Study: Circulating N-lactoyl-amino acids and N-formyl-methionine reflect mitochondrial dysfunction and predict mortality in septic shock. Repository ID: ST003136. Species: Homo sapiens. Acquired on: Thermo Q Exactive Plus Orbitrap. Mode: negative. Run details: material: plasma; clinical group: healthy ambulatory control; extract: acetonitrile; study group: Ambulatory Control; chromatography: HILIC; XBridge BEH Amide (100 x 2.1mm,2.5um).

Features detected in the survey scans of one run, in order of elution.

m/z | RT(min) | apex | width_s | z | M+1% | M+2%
143.915 | 1.99 | 2.6e4 | 10 | - | - | -
122.976 | 1.99 | 2.6e4 | 10 | - | - | -
847.623 | 1.99 | 2.6e4 | 7 | - | - | -
137.024 | 1.99 | 2.5e4 | 11 | - | - | -
114.056 | 1.99 | 2.3e4 | 19 | - | - | -
391.286 | 2.01 | 5.3e5 | 25 | 1 | 26 | -
178.815 | 2.01 | 1.6e5 | 4 | - | - | -
129.031 | 2.01 | 1.2e5 | 12 | - | - | -
610.373 | 2.01 | 1.1e5 | 16 | 1 | 37 | -
183.066 | 2.01 | 8.6e4 | 17 | - | - | -
150.064 | 2.01 | 7.8e4 | 19 | - | - | -
331.130 | 2.01 | 7.3e4 | 29 | - | - | -
160.040 | 2.01 | 7.2e4 | 16 | - | - | -
125.036 | 2.01 | 6.7e4 | 17 | - | - | -
198.114 | 2.01 | 6.5e4 | 30 | - | - | -
142.087 | 2.01 | 4.3e4 | 19 | - | - | -
147.045 | 2.01 | 3.2e4 | 18 | - | - | -
182.032 | 2.01 | 3.1e4 | 12 | - | - | -
638.404 | 2.01 | 2.9e4 | 11 | - | - | -
157.050 | 2.01 | 2.9e4 | 12 | - | - | -
239.092 | 2.01 | 2.7e4 | 10 | - | - | -
464.314 | 2.01 | 2.6e4 | 11 | - | - | -
116.050 | 2.01 | 2.5e4 | 8 | - | - | -
255.160 | 2.01 | 2.5e4 | 12 | - | - | -
153.056 | 2.01 | 2.3e4 | 16 | - | - | -
115.045 | 2.03 | 9.8e4 | 12 | - | - | -
241.108 | 2.03 | 6.5e4 | 18 | - | - | -
173.045 | 2.03 | 6.2e4 | 12 | - | - | -
132.996 | 2.03 | 5.0e4 | 14 | - | - | -
115.047 | 2.03 | 3.0e4 | 8 | - | - | -
609.331 | 2.03 | 2.5e4 | 20 | - | - | -
233.067 | 2.05 | 4.4e4 | 13 | - | - | -
124.052 | 2.05 | 3.1e4 | 13 | - | - | -
163.051 | 2.05 | 2.9e4 | 8 | - | - | -
77.015 | 2.05 | 2.8e4 | 11 | - | - | -
305.679 | 2.07 | 1.1e5 | 16 | - | - | -
118.911 | 2.07 | 3.0e4 | 13 | - | - | -
285.044 | 2.07 | 2.5e4 | 14 | - | - | -
162.920 | 2.07 | 2.4e4 | 11 | - | - | -
250.766 | 2.09 | 1.3e5 | 16 | - | - | -
226.761 | 2.09 | 6.4e4 | 16 | - | - | -
245.763 | 2.09 | 5.0e4 | 11 | - | - | -
624.248 | 2.09 | 3.8e4 | 11 | - | - | -
113.061 | 2.09 | 3.8e4 | 38 | - | - | -
887.559 | 2.09 | 3.7e4 | 10 | - | - | -
303.681 | 2.11 | 2.1e5 | 16 | - | - | -
377.603 | 2.11 | 9.3e4 | 8 | - | - | -
600.268 | 2.11 | 7.8e4 | 13 | - | - | -
268.930 | 2.11 | 6.3e4 | 10 | - | - | -
253.967 | 2.11 | 5.5e4 | 11 | - | - | -
413.054 | 2.11 | 5.3e4 | 13 | - | - | -
78.916 | 2.11 | 5.0e4 | 11 | - | - | -
371.609 | 2.11 | 3.6e4 | 5 | - | - | -
622.252 | 2.11 | 3.4e4 | 12 | - | - | -
331.655 | 2.11 | 3.1e4 | 6 | - | - | -
663.165 | 2.11 | 2.8e4 | 8 | - | - | -
471.211 | 2.11 | 2.5e4 | 5 | - | - | -
169.850 | 2.13 | 3.9e5 | 18 | - | - | -
182.825 | 2.13 | 3.3e5 | 11 | - | - | -
167.852 | 2.13 | 2.8e5 | 18 | - | - | -
179.844 | 2.13 | 2.6e5 | 14 | - | - | -
181.842 | 2.13 | 2.5e5 | 14 | - | - | -
224.763 | 2.13 | 2.4e5 | 18 | - | - | -
598.251 | 2.13 | 2.1e5 | 13 | 1 | 28 | 94
184.823 | 2.13 | 1.6e5 | 11 | - | - | -
220.767 | 2.13 | 1.5e5 | 17 | - | - | -
375.605 | 2.13 | 1.5e5 | 8 | - | - | -
405.265 | 2.13 | 1.3e5 | 23 | - | - | -
162.841 | 2.13 | 6.9e4 | 10 | - | - | -
602.287 | 2.13 | 6.7e4 | 13 | - | - | -
255.965 | 2.13 | 6.4e4 | 12 | - | - | -
158.845 | 2.13 | 6.0e4 | 11 | - | - | -
218.896 | 2.13 | 5.7e4 | 10 | - | - | -
270.928 | 2.13 | 5.7e4 | 11 | - | - | -
434.291 | 2.13 | 5.2e4 | 24 | - | - | -
563.204 | 2.13 | 4.2e4 | 8 | - | - | -
241.767 | 2.13 | 4.2e4 | 10 | - | - | -
298.686 | 2.13 | 4.2e4 | 6 | - | - | -
415.054 | 2.13 | 4.0e4 | 12 | - | - | -
857.519 | 2.13 | 3.7e4 | 10 | - | - | -
220.894 | 2.13 | 3.4e4 | 8 | - | - | -
198.799 | 2.13 | 3.4e4 | 11 | - | - | -
205.901 | 2.13 | 3.3e4 | 6 | - | - | -
606.376 | 2.13 | 2.9e4 | 24 | - | - | -
197.155 | 2.13 | 2.6e4 | 28 | - | - | -
160.922 | 2.13 | 2.6e4 | 12 | - | - | -
108.020 | 2.13 | 2.6e4 | 42 | - | - | -
185.155 | 2.13 | 2.5e4 | 22 | - | - | -
393.292 | 2.13 | 2.3e4 | 14 | - | - | -
574.252 | 2.15 | 5.1e5 | 13 | 1 | 24 | 92
115.004 | 2.15 | 3.5e5 | 13 | - | - | -
222.765 | 2.15 | 3.3e5 | 17 | - | - | -
301.683 | 2.15 | 1.7e5 | 16 | - | - | -
337.004 | 2.15 | 1.6e5 | 12 | 1 | 13 | 85
248.768 | 2.15 | 1.5e5 | 16 | - | - | -
160.843 | 2.15 | 1.3e5 | 8 | - | - | -
243.765 | 2.15 | 1.1e5 | 11 | - | - | -
373.607 | 2.15 | 9.4e4 | 8 | - | - | -
151.040 | 2.15 | 9.2e4 | 25 | - | - | -
114.986 | 2.15 | 9.1e4 | 16 | - | - | -
179.930 | 2.15 | 8.2e4 | 11 | - | - | -
602.262 | 2.15 | 8.2e4 | 14 | - | - | -
604.282 | 2.15 | 7.9e4 | 14 | - | - | -
529.181 | 2.15 | 7.7e4 | 13 | - | - | -
531.179 | 2.15 | 7.4e4 | 12 | - | - | -
554.382 | 2.15 | 6.8e4 | 13 | - | - | -
411.056 | 2.15 | 6.1e4 | 12 | - | - | -
182.840 | 2.15 | 6.1e4 | 13 | - | - | -
161.009 | 2.15 | 6.0e4 | 13 | - | - | -
207.051 | 2.15 | 5.5e4 | 13 | - | - | -
299.685 | 2.15 | 5.4e4 | 14 | - | - | -
861.550 | 2.15 | 5.4e4 | 8 | 1 | 43 | -
257.078 | 2.15 | 5.4e4 | 13 | - | - | -
561.207 | 2.15 | 5.0e4 | 8 | - | - | -
228.954 | 2.15 | 5.0e4 | 14 | - | - | -
216.898 | 2.15 | 3.8e4 | 7 | - | - | -
385.050 | 2.15 | 3.8e4 | 24 | - | - | -
296.688 | 2.15 | 3.7e4 | 8 | - | - | -
485.191 | 2.15 | 3.4e4 | 12 | - | - | -
417.053 | 2.15 | 3.2e4 | 12 | - | - | -
678.157 | 2.15 | 3.0e4 | 6 | - | - | -
442.054 | 2.15 | 2.6e4 | 12 | - | - | -
177.870 | 2.15 | 2.4e4 | 7 | - | - | -
192.944 | 2.15 | 2.4e4 | 11 | - | - | -
189.004 | 2.17 | 2.1e5 | 12 | - | - | -
171.848 | 2.17 | 1.2e5 | 18 | - | - | -
176.850 | 2.17 | 1.1e5 | 13 | - | - | -
181.928 | 2.17 | 8.7e4 | 11 | - | - | -
226.956 | 2.17 | 4.8e4 | 11 | - | - | -
487.189 | 2.17 | 3.2e4 | 12 | - | - | -
252.764 | 2.17 | 2.8e4 | 13 | - | - | -
243.124 | 2.17 | 2.5e4 | 29 | - | - | -
232.975 | 2.19 | 1.6e5 | 11 | - | - | -
230.977 | 2.19 | 1.2e5 | 10 | - | - | -
73.997 | 2.19 | 6.2e4 | 16 | - | - | -
425.137 | 2.19 | 4.4e4 | 11 | - | - | -
211.062 | 2.19 | 3.4e4 | 14 | - | - | -
225.113 | 2.19 | 3.4e4 | 22 | - | - | -
626.346 | 2.21 | 1.6e5 | 28 | - | - | -
423.139 | 2.21 | 4.7e4 | 10 | - | - | -
91.056 | 2.21 | 4.0e4 | 14 | - | - | -
510.253 | 2.21 | 2.7e4 | 6 | - | - | -
307.677 | 2.21 | 2.5e4 | 11 | - | - | -
566.384 | 2.21 | 2.5e4 | 16 | - | - | -
197.057 | 2.23 | 4.8e4 | 12 | - | - | -
508.339 | 2.23 | 3.8e4 | 26 | - | - | -
157.062 | 2.23 | 2.6e4 | 11 | - | - | -
93.035 | 2.23 | 2.6e4 | 26 | - | - | -
211.073 | 2.25 | 6.2e5 | 12 | - | - | -
584.384 | 2.25 | 1.3e5 | 29 | - | - | -
106.044 | 2.25 | 1.2e5 | 16 | - | - | -
605.366 | 2.25 | 9.3e4 | 29 | - | - | -
244.968 | 2.25 | 8.3e4 | 8 | - | - | -
246.966 | 2.25 | 7.9e4 | 8 | - | - | -
526.218 | 2.25 | 7.4e4 | 8 | - | - | -
528.216 | 2.25 | 7.3e4 | 7 | - | - | -
199.134 | 2.25 | 6.1e4 | 20 | - | - | -
246.770 | 2.25 | 5.5e4 | 16 | - | - | -
80.920 | 2.25 | 5.0e4 | 10 | - | - | -
406.268 | 2.25 | 4.1e4 | 20 | - | - | -
101.028 | 2.25 | 3.6e4 | 13 | - | - | -
73.030 | 2.27 | 5.8e5 | 41 | - | - | -
254.623 | 2.27 | 5.1e5 | 18 | 2 | 27 | -
111.020 | 2.27 | 2.8e5 | 12 | - | - | -
449.255 | 2.27 | 1.5e5 | 26 | - | - | -
187.098 | 2.27 | 1.2e5 | 20 | - | - | -
481.313 | 2.27 | 1.2e5 | 25 | - | - | -
564.350 | 2.27 | 1.1e5 | 25 | - | - | -
257.734 | 2.27 | 9.2e4 | 6 | - | - | -
259.732 | 2.27 | 7.6e4 | 5 | - | - | -
319.005 | 2.27 | 6.9e4 | 7 | - | - | -
321.002 | 2.27 | 6.2e4 | 6 | - | - | -
377.161 | 2.27 | 5.9e4 | 16 | - | - | -
551.348 | 2.27 | 3.8e4 | 18 | - | - | -
620.357 | 2.27 | 3.7e4 | 11 | - | - | -
101.021 | 2.27 | 3.6e4 | 14 | - | - | -
555.306 | 2.27 | 3.1e4 | 28 | - | - | -
578.300 | 2.27 | 3.0e4 | 12 | - | - | -
194.057 | 2.27 | 3.0e4 | 10 | - | - | -
134.895 | 2.29 | 5.9e5 | 7 | - | - | -
540.331 | 2.29 | 3.4e5 | 28 | - | - | -
124.040 | 2.29 | 3.0e5 | 18 | 1 | 11 | -
136.892 | 2.29 | 1.7e5 | 7 | - | - | -
504.309 | 2.29 | 1.0e5 | 28 | 1 | 34 | -
105.038 | 2.29 | 9.4e4 | 20 | - | - | -
526.294 | 2.29 | 8.8e4 | 12 | - | - | -
566.346 | 2.29 | 7.8e4 | 28 | - | - | -
576.331 | 2.29 | 7.5e4 | 26 | - | - | -
135.895 | 2.29 | 7.3e4 | 6 | - | - | -
656.273 | 2.29 | 5.3e4 | 46 | - | - | -
183.027 | 2.29 | 4.5e4 | 16 | - | - | -
204.818 | 2.29 | 3.8e4 | 10 | - | - | -
106.047 | 2.29 | 3.6e4 | 12 | - | - | -
132.900 | 2.29 | 2.8e4 | 5 | - | - | -
601.335 | 2.29 | 2.7e4 | 11 | - | - | -
660.350 | 2.29 | 2.3e4 | 20 | - | - | -
229.145 | 2.31 | 1.6e5 | 24 | - | - | -
564.331 | 2.31 | 7.0e4 | 30 | - | - | -
436.284 | 2.31 | 3.6e4 | 13 | - | - | -
140.986 | 2.31 | 3.5e4 | 17 | - | - | -
524.279 | 2.33 | 4.8e5 | 14 | 1 | 29 | -
167.083 | 2.33 | 3.7e5 | 17 | 1 | 9 | -
178.815 | 2.33 | 1.1e5 | 10 | - | - | -
139.051 | 2.33 | 9.7e4 | 12 | - | - | -
199.109 | 2.33 | 9.5e4 | 11 | - | - | -
176.817 | 2.33 | 6.4e4 | 10 | - | - | -
180.813 | 2.33 | 4.5e4 | 11 | - | - | -
237.125 | 2.33 | 2.7e4 | 7 | - | - | -
160.040 | 2.33 | 2.7e4 | 12 | - | - | -
466.293 | 2.33 | 2.5e4 | 17 | - | - | -
269.249 | 2.33 | 2.4e4 | 13 | - | - | -
530.302 | 2.35 | 1.3e5 | 16 | - | - | -
596.358 | 2.35 | 8.6e4 | 13 | 1 | 28 | -
143.046 | 2.35 | 8.1e4 | 12 | - | - | -
140.072 | 2.35 | 4.4e4 | 17 | - | - | -
259.130 | 2.35 | 3.1e4 | 7 | - | - | -
480.310 | 2.37 | 4.6e5 | 24 | - | - | -
343.213 | 2.37 | 1.9e5 | 21 | 1 | 20 | -
127.040 | 2.37 | 1.7e5 | 12 | - | - | -
239.079 | 2.37 | 8.0e4 | 11 | - | - | -
535.315 | 2.37 | 7.2e4 | 24 | 1 | 32 | -
636.350 | 2.37 | 5.9e4 | 17 | - | - | -
125.900 | 2.37 | 5.8e4 | 10 | - | - | -
83.050 | 2.37 | 5.3e4 | 11 | - | - | -
223.134 | 2.37 | 4.3e4 | 16 | - | - | -
213.113 | 2.37 | 3.5e4 | 15 | - | - | -
527.298 | 2.37 | 3.4e4 | 7 | - | - | -
410.240 | 2.37 | 2.8e4 | 14 | - | - | -
103.957 | 2.37 | 2.5e4 | 15 | - | - | -
602.385 | 2.37 | 2.4e4 | 11 | - | - | -
174.056 | 2.39 | 5.9e5 | 18 | 1 | 11 | -
129.019 | 2.39 | 5.0e5 | 17 | 1 | 8 | -
552.331 | 2.39 | 4.3e5 | 24 | 1 | 26 | -
130.066 | 2.39 | 3.6e5 | 18 | - | - | -
541.335 | 2.39 | 1.0e5 | 24 | - | - | -
502.296 | 2.39 | 9.6e4 | 13 | 1 | 36 | -
175.098 | 2.39 | 6.6e4 | 25 | - | - | -
181.051 | 2.39 | 5.7e4 | 23 | - | - | -
540.365 | 2.39 | 5.4e4 | 22 | 1 | 38 | -
139.022 | 2.39 | 4.6e4 | 13 | - | - | -
120.057 | 2.39 | 3.7e4 | 47 | - | - | -
491.240 | 2.39 | 3.6e4 | 13 | - | - | -
351.121 | 2.39 | 3.1e4 | 10 | - | - | -
577.334 | 2.39 | 2.9e4 | 20 | - | - | -
241.075 | 2.39 | 2.9e4 | 7 | - | - | -
313.079 | 2.39 | 2.5e4 | 47 | - | - | -
457.235 | 2.39 | 2.4e4 | 10 | - | - | -
309.207 | 2.39 | 2.4e4 | 16 | - | - | -
478.295 | 2.41 | 6.7e5 | 17 | 1 | 30 | -
526.315 | 2.41 | 4.2e5 | 26 | 1 | 30 | -
452.279 | 2.41 | 4.0e5 | 22 | - | - | -
275.056 | 2.41 | 6.4e4 | 12 | - | - | -
277.156 | 2.41 | 5.1e4 | 20 | - | - | -
532.298 | 2.41 | 4.6e4 | 16 | - | - | -
531.306 | 2.41 | 4.2e4 | 15 | - | - | -
181.054 | 2.41 | 3.7e4 | 10 | - | - | -
523.315 | 2.41 | 3.6e4 | 16 | - | - | -
149.945 | 2.41 | 3.3e4 | 55 | - | - | -
638.330 | 2.41 | 2.3e4 | 5 | - | - | -
509.301 | 2.43 | 7.0e4 | 21 | - | - | -
379.190 | 2.43 | 6.5e4 | 22 | - | - | -
554.310 | 2.43 | 4.2e4 | 31 | - | - | -
431.218 | 2.43 | 3.5e4 | 12 | - | - | -
135.097 | 2.43 | 3.5e4 | 14 | - | - | -
578.309 | 2.43 | 3.2e4 | 22 | - | - | -
183.139 | 2.43 | 3.1e4 | 37 | - | - | -
130.041 | 2.43 | 2.4e4 | 37 | - | - | -
116.929 | 2.45 | 7.8e5 | 9 | - | - | -
113.024 | 2.45 | 2.7e5 | 11 | - | - | -
260.064 | 2.45 | 8.8e4 | 9 | - | - | -
498.263 | 2.45 | 7.1e4 | 18 | - | - | -
125.900 | 2.45 | 6.2e4 | 11 | - | - | -
158.871 | 2.45 | 4.3e4 | 11 | - | - | -
136.863 | 2.45 | 3.2e4 | 30 | - | - | -
160.868 | 2.47 | 4.0e4 | 10 | - | - | -
233.045 | 2.49 | 2.6e4 | 22 | - | - | -
127.999 | 2.51 | 6.0e5 | 6 | - | - | -
204.067 | 2.51 | 5.1e5 | 25 | 1 | 12 | -
96.970 | 2.51 | 3.0e5 | 20 | - | - | -
263.044 | 2.51 | 2.2e5 | 10 | 1 | 12 | 33
512.269 | 2.51 | 2.2e5 | 14 | 1 | 29 | -
236.093 | 2.51 | 1.4e5 | 15 | - | - | -
453.282 | 2.51 | 1.0e5 | 23 | - | - | -
169.123 | 2.51 | 7.6e4 | 23 | - | - | -
528.295 | 2.51 | 7.6e4 | 10 | - | - | -
164.002 | 2.51 | 5.1e4 | 15 | - | - | -
143.916 | 2.51 | 4.0e4 | 22 | - | - | -
139.040 | 2.51 | 3.9e4 | 22 | - | - | -
158.028 | 2.51 | 3.5e4 | 17 | - | - | -
158.993 | 2.51 | 3.4e4 | 15 | - | - | -
371.105 | 2.51 | 3.0e4 | 10 | - | - | -
219.033 | 2.51 | 3.0e4 | 5 | - | - | -
153.019 | 2.51 | 2.3e4 | 17 | - | - | -
258.044 | 2.53 | 3.8e5 | 13 | 1 | 10 | -
145.051 | 2.53 | 3.1e5 | 11 | - | - | -
206.082 | 2.53 | 2.3e5 | 14 | 1 | 12 | -
227.067 | 2.53 | 1.7e5 | 10 | - | - | -
199.098 | 2.53 | 1.2e5 | 20 | - | - | -
143.071 | 2.53 | 1.1e5 | 26 | - | - | -
159.066 | 2.53 | 1.0e5 | 25 | - | - | -
187.024 | 2.53 | 9.1e4 | 10 | - | - | -
106.059 | 2.53 | 9.0e4 | 13 | - | - | -
85.066 | 2.53 | 8.8e4 | 15 | - | - | -
119.050 | 2.53 | 8.6e4 | 16 | - | - | -
195.115 | 2.53 | 7.8e4 | 13 | - | - | -
166.039 | 2.53 | 6.3e4 | 10 | - | - | -
287.089 | 2.53 | 5.4e4 | 9 | - | - | -
256.628 | 2.53 | 5.1e4 | 20 | - | - | -
444.276 | 2.53 | 5.0e4 | 11 | - | - | -
341.170 | 2.53 | 5.0e4 | 8 | - | - | -
87.020 | 2.53 | 4.8e4 | 75 | - | - | -
474.263 | 2.53 | 4.3e4 | 20 | - | - | -
319.191 | 2.53 | 4.3e4 | 11 | - | - | -
534.252 | 2.53 | 4.2e4 | 13 | - | - | -
185.046 | 2.53 | 4.1e4 | 24 | - | - | -
558.281 | 2.53 | 3.6e4 | 6 | - | - | -
242.104 | 2.53 | 3.5e4 | 29 | - | - | -
349.168 | 2.53 | 3.4e4 | 6 | - | - | -
297.171 | 2.53 | 3.0e4 | 32 | - | - | -
147.066 | 2.53 | 2.5e4 | 11 | - | - | -
140.035 | 2.53 | 2.5e4 | 19 | - | - | -
179.035 | 2.53 | 2.5e4 | 15 | - | - | -
175.985 | 2.53 | 2.5e4 | 10 | - | - | -
310.141 | 2.53 | 2.4e4 | 17 | - | - | -
76.970 | 2.55 | 3.9e5 | 11 | - | - | -
176.984 | 2.55 | 2.8e5 | 10 | - | - | -
172.098 | 2.55 | 2.4e5 | 14 | - | - | -
154.947 | 2.55 | 2.2e5 | 11 | - | - | -
134.973 | 2.55 | 1.6e5 | 11 | - | - | -
96.978 | 2.55 | 1.0e5 | 11 | - | - | -
213.086 | 2.55 | 9.4e4 | 10 | - | - | -
254.961 | 2.55 | 9.2e4 | 10 | - | - | -
156.955 | 2.55 | 7.7e4 | 11 | - | - | -
169.087 | 2.55 | 7.1e4 | 13 | - | - | -
201.077 | 2.55 | 6.2e4 | 20 | - | - | -
187.061 | 2.55 | 4.6e4 | 22 | - | - | -
159.010 | 2.55 | 4.5e4 | 11 | - | - | -
283.192 | 2.55 | 4.3e4 | 15 | - | - | -
122.036 | 2.55 | 3.8e4 | 24 | - | - | -
375.145 | 2.55 | 3.2e4 | 22 | - | - | -
225.077 | 2.55 | 3.2e4 | 13 | - | - | -
328.162 | 2.55 | 3.1e4 | 20 | - | - | -
186.114 | 2.55 | 2.8e4 | 26 | - | - | -
223.098 | 2.55 | 2.8e4 | 15 | - | - | -
130.059 | 2.55 | 2.7e4 | 18 | - | - | -
99.007 | 2.57 | 3.0e5 | 17 | - | - | -
196.994 | 2.57 | 2.8e5 | 11 | - | - | -
103.015 | 2.57 | 1.9e5 | 9 | - | - | -
95.980 | 2.57 | 1.6e5 | 11 | - | - | -
232.979 | 2.57 | 1.2e5 | 10 | - | - | -
174.955 | 2.57 | 1.0e5 | 11 | - | - | -
121.066 | 2.57 | 1.0e5 | 10 | - | - | -
195.066 | 2.57 | 9.8e4 | 13 | - | - | -
88.004 | 2.57 | 9.6e4 | 11 | - | - | -
198.966 | 2.57 | 8.1e4 | 10 | - | - | -
157.051 | 2.57 | 7.2e4 | 15 | - | - | -
265.108 | 2.57 | 6.9e4 | 11 | - | - | -
285.207 | 2.57 | 6.1e4 | 18 | - | - | -
199.007 | 2.57 | 6.1e4 | 15 | - | - | -
223.020 | 2.57 | 4.8e4 | 10 | - | - | -
120.017 | 2.57 | 4.8e4 | 14 | - | - | -
112.999 | 2.57 | 4.2e4 | 46 | - | - | -
230.103 | 2.57 | 3.9e4 | 14 | - | - | -
227.093 | 2.57 | 3.8e4 | 15 | - | - | -
261.044 | 2.57 | 3.6e4 | 8 | - | - | -
295.112 | 2.57 | 3.3e4 | 10 | - | - | -
315.136 | 2.57 | 3.3e4 | 29 | - | - | -
156.005 | 2.57 | 3.1e4 | 42 | - | - | -
196.025 | 2.57 | 3.0e4 | 11 | - | - | -
135.020 | 2.57 | 2.8e4 | 79 | - | - | -
201.020 | 2.57 | 2.7e4 | 29 | - | - | -
81.991 | 2.57 | 2.7e4 | 10 | - | - | -
135.012 | 2.57 | 2.6e4 | 9 | - | - | -
157.989 | 2.57 | 2.4e4 | 6 | - | - | -
258.987 | 2.57 | 2.4e4 | 5 | - | - | -
232.029 | 2.60 | 3.3e5 | 13 | 1 | 10 | -
209.046 | 2.60 | 3.0e5 | 13 | 1 | 13 | -
204.971 | 2.60 | 2.4e5 | 19 | - | - | -
192.067 | 2.60 | 2.3e5 | 14 | - | - | -
181.010 | 2.60 | 2.1e5 | 14 | - | - | -
288.620 | 2.60 | 1.9e5 | 11 | 2 | 38 | -
293.176 | 2.60 | 1.8e5 | 39 | - | - | -
173.957 | 2.60 | 1.5e5 | 11 | 1 | 17 | -
100.988 | 2.60 | 1.4e5 | 15 | - | - | -
100.986 | 2.60 | 1.3e5 | 22 | - | - | -
147.030 | 2.60 | 1.3e5 | 19 | - | - | -
194.906 | 2.60 | 1.3e5 | 36 | - | - | -
114.934 | 2.60 | 1.2e5 | 18 | - | - | -
188.939 | 2.60 | 1.2e5 | 20 | - | - | -
158.950 | 2.60 | 9.9e4 | 10 | - | - | -
245.093 | 2.60 | 9.8e4 | 13 | - | - | -
204.913 | 2.60 | 8.1e4 | 19 | - | - | -
182.989 | 2.60 | 7.0e4 | 39 | - | - | -
202.109 | 2.60 | 6.8e4 | 17 | - | - | -
180.034 | 2.60 | 6.3e4 | 14 | - | - | -
197.093 | 2.60 | 6.2e4 | 24 | - | - | -
228.932 | 2.60 | 6.2e4 | 18 | - | - | -
112.004 | 2.60 | 5.5e4 | 11 | - | - | -
232.925 | 2.60 | 5.5e4 | 8 | - | - | -
470.289 | 2.60 | 5.2e4 | 34 | - | - | -
